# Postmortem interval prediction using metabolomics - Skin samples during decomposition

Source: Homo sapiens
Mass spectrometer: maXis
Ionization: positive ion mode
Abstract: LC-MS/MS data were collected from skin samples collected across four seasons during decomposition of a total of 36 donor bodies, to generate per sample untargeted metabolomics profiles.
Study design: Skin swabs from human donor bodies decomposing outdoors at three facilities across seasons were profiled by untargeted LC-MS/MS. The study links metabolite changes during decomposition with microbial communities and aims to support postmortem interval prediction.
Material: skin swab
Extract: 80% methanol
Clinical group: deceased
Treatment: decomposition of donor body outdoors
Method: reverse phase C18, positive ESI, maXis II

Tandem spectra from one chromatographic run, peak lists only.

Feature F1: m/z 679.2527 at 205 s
337.104|631; 338.109|145; 365.134|1000; 366.141|255; 367.151|42

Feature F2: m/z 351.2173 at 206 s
132.094|634; 233.074|687; 235.099|466; 235.163|466; 244.165|557; 259.093|466; 277.095|672; 293.135|748; 311.206|496; 314.179|664; 317.146|466; 332.229|908; 333.205|549; 335.185|489; 335.248|512; 349.071|481; 349.165|863; 349.208|1000

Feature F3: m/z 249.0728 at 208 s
129.057|1000; 165.137|240; 172.101|399; 188.149|234; 189.024|405; 189.139|108; 190.159|297; 204.121|304; 211.058|500; 215.013|221; 229.156|221; 230.138|329; 231.137|228; 231.154|367; 233.140|234; 233.184|278; 247.090|133

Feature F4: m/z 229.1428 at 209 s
147.122|118; 149.060|778; 151.020|79; 154.088|84; 170.197|100; 189.115|95; 190.116|104; 209.046|100; 210.111|75; 211.093|400; 212.090|161; 213.102|165; 224.030|149; 225.072|93; 229.140|1000

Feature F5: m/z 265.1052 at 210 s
84.080|70; 99.045|70; 124.039|40; 149.102|61; 161.059|50; 169.020|52; 202.125|40; 216.033|73; 229.134|49; 246.191|64; 247.155|53; 247.201|36; 248.083|49; 249.119|49; 249.189|111; 263.091|53; 263.134|51; 265.105|1000

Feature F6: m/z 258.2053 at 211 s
88.037|444; 131.002|444; 144.103|1000; 158.154|426; 177.097|315; 189.087|327; 203.156|414; 212.208|624; 215.136|333; 218.041|414; 221.130|401; 222.126|315; 223.134|395; 235.102|358; 239.040|315; 239.174|673; 243.114|389; 256.210|333

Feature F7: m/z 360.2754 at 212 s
158.121|165; 163.021|124; 163.074|1000; 165.077|107; 173.122|109; 174.149|225; 175.113|98; 181.056|100; 244.155|127; 246.170|338; 247.165|93; 255.066|92; 311.205|94; 311.232|146; 323.191|117; 342.234|330; 345.157|99; 360.276|654

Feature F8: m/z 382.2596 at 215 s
123.043|345; 160.990|78; 180.107|117; 185.113|89; 187.179|116; 251.101|99; 263.212|81; 266.126|86; 281.146|81; 290.180|119; 290.204|267; 291.213|78; 308.192|82; 372.243|77; 380.138|101; 380.286|81; 380.744|77; 382.255|1000

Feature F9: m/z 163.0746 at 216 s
101.091|118; 105.035|934; 163.072|1000

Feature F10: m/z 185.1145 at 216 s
93.070|129; 100.964|102; 149.103|131; 149.123|160; 152.000|86; 162.086|129; 163.113|376; 167.072|133; 167.107|88; 167.136|200; 169.092|129; 169.110|98; 181.957|171; 185.114|1000

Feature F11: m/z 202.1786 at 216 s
97.102|321; 135.113|187; 139.111|223; 141.087|162; 142.162|315; 158.956|156; 183.145|211; 185.051|144; 202.177|1000

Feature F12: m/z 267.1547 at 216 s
93.065|96; 94.062|96; 111.084|121; 128.030|154; 140.992|117; 151.067|127; 152.142|133; 175.087|135; 175.118|99; 179.090|92; 188.099|101; 191.073|94; 203.021|101; 203.147|136; 215.029|84; 251.246|94; 258.104|127; 267.156|1000

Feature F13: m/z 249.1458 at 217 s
95.047|54; 113.020|89; 117.050|104; 121.067|146; 124.081|120; 159.088|126; 190.093|93; 195.149|59; 196.077|41; 205.175|89; 213.153|144; 230.093|67; 231.137|120; 232.102|109; 236.088|91; 249.143|1000

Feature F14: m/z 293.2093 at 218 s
99.039|580; 107.041|446; 107.059|438; 124.086|482; 147.088|625; 153.042|625; 163.084|509; 169.111|455; 178.122|536; 189.114|696; 218.136|446; 224.136|491; 237.098|473; 250.972|500; 275.072|455; 275.205|1000; 277.224|473; 291.236|563

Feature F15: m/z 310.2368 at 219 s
91.052|114; 93.064|83; 105.028|93; 151.043|103; 154.122|97; 165.121|90; 183.120|94; 227.239|87; 240.000|83; 251.209|86; 264.229|123; 275.196|121; 289.092|92; 292.217|314; 293.198|202; 299.679|86; 308.163|106; 310.233|1000

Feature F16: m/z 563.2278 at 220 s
249.108|310; 250.114|46; 337.102|1000; 338.107|189

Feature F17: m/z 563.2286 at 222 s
189.083|80; 226.118|67; 243.078|83; 247.061|71; 247.119|87; 249.097|121; 249.150|129; 251.117|89; 311.179|80; 337.025|69; 337.048|104; 337.103|1000; 337.170|86; 338.108|111; 365.102|91; 365.133|393; 366.136|148; 561.307|81

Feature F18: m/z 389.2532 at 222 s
184.134|96; 209.089|77; 219.040|76; 227.119|70; 227.138|62; 235.097|79; 250.102|77; 275.194|63; 285.074|62; 306.097|62; 343.253|79; 357.129|68; 370.251|124; 371.067|90; 371.263|64; 387.180|75; 387.238|83; 389.249|1000

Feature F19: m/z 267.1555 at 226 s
95.060|265; 105.038|162; 109.083|124; 121.065|126; 126.100|118; 159.115|153; 161.119|150; 170.082|135; 179.171|188; 187.106|144; 197.010|150; 207.123|179; 221.175|144; 223.140|209; 235.079|141; 246.235|165; 250.143|129; 267.152|1000

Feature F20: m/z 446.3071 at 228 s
118.094|66; 149.053|66; 155.110|76; 160.094|378; 217.150|66; 227.122|78; 233.074|234; 260.183|74; 293.212|75; 311.224|70; 314.191|85; 332.204|181; 428.279|73; 429.143|130; 429.211|70; 429.233|93; 444.268|94; 446.313|1000

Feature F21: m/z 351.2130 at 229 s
93.069|18; 109.058|14; 131.067|15; 151.116|19; 189.115|15; 193.098|18; 264.132|13; 275.111|13; 288.176|14; 291.117|30; 293.228|13; 306.218|13; 317.187|14; 333.219|22; 334.204|30; 349.186|35; 349.266|14; 351.212|1000

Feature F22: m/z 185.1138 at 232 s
101.057|125; 105.073|112; 107.075|96; 107.087|107; 125.101|197; 143.960|65; 156.150|42; 163.116|587; 164.118|127; 170.035|68; 181.046|138; 185.115|1000

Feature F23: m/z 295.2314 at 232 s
97.057|167; 143.066|173; 179.143|331; 189.113|337; 191.117|191; 201.164|164; 202.105|164; 209.121|206; 219.098|203; 233.082|203; 241.079|173; 258.158|206; 275.214|173; 277.205|281; 277.232|218; 278.229|382; 293.212|346; 295.235|1000

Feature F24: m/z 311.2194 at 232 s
97.051|392; 113.097|412; 139.092|426; 151.120|412; 173.083|412; 185.134|399; 200.121|554; 204.131|426; 212.172|487; 223.094|473; 273.097|709; 292.200|770; 293.180|399; 293.214|1000; 294.216|426; 295.192|642; 309.206|534; 309.258|676

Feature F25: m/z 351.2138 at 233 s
99.081|104; 100.070|97; 111.068|90; 165.078|90; 182.116|106; 191.105|106; 217.138|123; 222.125|102; 252.122|88; 285.194|116; 288.232|116; 291.123|107; 333.224|138; 347.050|102; 349.160|228; 349.202|393; 349.298|192; 351.214|1000

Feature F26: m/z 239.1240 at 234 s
105.034|151; 133.095|73; 149.093|50; 161.128|62; 163.039|108; 163.075|1000; 164.059|66; 164.082|213; 175.149|42; 178.094|73; 181.117|42; 182.154|65; 211.158|86; 215.036|55

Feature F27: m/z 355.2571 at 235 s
164.108|51; 193.114|104; 196.115|51; 203.098|54; 223.125|107; 224.151|53; 235.140|52; 267.090|55; 275.196|75; 293.207|141; 294.211|121; 309.195|50; 311.203|108; 311.226|85; 314.054|59; 353.180|99; 353.254|128; 355.255|1000

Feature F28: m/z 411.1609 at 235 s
157.084|181; 189.115|162; 220.059|157; 236.132|146; 239.121|174; 242.185|151; 269.146|169; 288.206|176; 292.129|162; 351.139|296; 364.193|155; 373.232|157; 394.251|215; 404.209|155; 409.203|164; 409.250|248; 409.273|350; 411.166|1000

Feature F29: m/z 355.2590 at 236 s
106.032|127; 136.088|111; 147.119|139; 152.117|111; 167.103|104; 223.126|184; 227.118|104; 293.193|160; 311.216|115; 311.236|144; 314.174|146; 319.185|113; 336.184|132; 338.260|179; 339.212|130; 353.194|233; 353.212|184; 355.259|1000

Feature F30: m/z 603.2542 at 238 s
261.112|177; 262.110|51; 365.135|1000; 366.137|129; 367.135|61; 389.180|45; 395.161|42
